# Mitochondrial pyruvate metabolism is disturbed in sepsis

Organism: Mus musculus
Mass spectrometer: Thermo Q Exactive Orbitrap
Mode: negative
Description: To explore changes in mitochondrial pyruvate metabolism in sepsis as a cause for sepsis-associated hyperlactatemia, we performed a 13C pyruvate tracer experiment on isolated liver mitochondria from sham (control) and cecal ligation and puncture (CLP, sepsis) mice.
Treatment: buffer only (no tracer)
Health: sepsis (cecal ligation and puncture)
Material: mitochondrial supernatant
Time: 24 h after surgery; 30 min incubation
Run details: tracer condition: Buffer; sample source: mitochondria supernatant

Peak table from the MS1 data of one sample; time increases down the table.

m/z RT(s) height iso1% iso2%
227.142 1388 1.8e6 - -
165.056 1388 6.0e5 - -
497.322 1388 5.9e5 - -
388.196 1388 4.3e5 - -
201.132 1388 4.0e5 - -
465.296 1388 3.8e5 - -
455.302 1388 3.5e5 - -
238.144 1389 3.6e6 - -
209.105 1389 1.1e6 - -
117.925 1389 3.4e5 - -
173.118 1389 3.4e5 - -
342.154 1389 3.2e5 - -
281.222 1390 4.1e5 - -
439.317 1390 2.9e5 - -
328.248 1390 9.2e5 - -
493.328 1390 4.7e5 - -
509.323 1390 3.4e5 - -
436.218 1391 3.3e6 - -
454.299 1391 2.3e6 - -
322.131 1391 1.5e6 - -
475.278 1391 9.7e5 - -
508.347 1391 5.6e5 - -
248.165 1391 4.1e5 - -
482.295 1391 3.5e5 - -
450.234 1391 3.5e5 - -
309.150 1391 3.4e5 - -
326.068 1391 3.3e5 - -
298.164 1392 1.5e6 - -
525.354 1392 1.0e6 30 -
262.121 1392 5.0e5 - -
481.328 1392 3.1e5 - -
227.154 1392 2.9e5 - -
270.243 1392 6.0e6 17 -
507.344 1392 1.9e6 - -
481.291 1392 1.3e6 - -
401.264 1392 3.7e5 - -
226.131 1392 3.2e5 - -
509.287 1392 3.2e5 - -
354.063 1393 1.1e6 - -
580.433 1393 6.1e5 46 -
260.149 1394 1.0e7 13 -
353.279 1394 8.3e6 21 -
223.145 1394 5.3e6 - -
179.108 1394 3.5e5 - -
225.100 1394 7.8e5 - -
450.296 1394 5.5e5 - -
226.180 1394 4.5e5 - -
468.344 1394 3.0e5 - -
286.128 1395 8.8e5 - -
201.113 1396 2.0e6 - -
262.180 1396 1.2e6 - -
99.009 1396 9.7e5 - -
224.148 1396 8.0e5 - -
172.134 1396 5.0e5 - -
539.334 1396 4.9e5 - -
194.082 1396 4.7e5 - -
97.066 1396 3.2e5 - -
226.154 1396 4.5e5 - -
325.175 1397 7.1e5 - -
373.233 1397 3.2e5 - -
334.177 1397 3.1e5 - -
244.118 1398 1.5e6 13 -
271.154 1398 9.6e5 - -
373.204 1398 2.9e5 - -
282.133 1400 3.7e6 16 -
315.118 1400 7.4e5 - -
195.102 1400 3.0e5 - -
372.201 1400 9.9e5 - -
180.103 1402 2.4e6 - -
164.084 1402 3.0e5 - -
226.140 1402 6.9e5 - -
348.156 1402 3.3e5 - -
301.212 1403 1.7e6 17 -
224.092 1404 1.3e6 - -
210.113 1404 6.1e6 - -
241.191 1404 1.0e6 - -
315.199 1404 4.0e5 - -
181.106 1404 2.9e5 - -
297.180 1406 4.9e5 - -
258.170 1406 1.1e6 - -
211.117 1406 7.2e5 - -
209.137 1406 3.2e5 - -
185.028 1406 3.0e5 - -
244.155 1407 4.9e6 13 -
314.196 1407 2.4e6 - -
300.144 1408 1.1e6 - -
185.118 1408 7.9e5 - -
313.183 1408 3.6e5 - -
338.268 1408 3.5e5 - -
212.137 1409 2.5e6 - -
379.295 1409 1.2e6 - -
99.009 1409 9.1e5 - -
139.076 1410 4.9e6 8 -
314.159 1410 1.3e6 - -
251.115 1410 9.7e5 - -
344.261 1411 5.0e5 - -
221.129 1411 3.9e5 - -
196.098 1412 2.1e6 - -
99.009 1412 8.5e5 - -
343.258 1413 2.5e6 - -
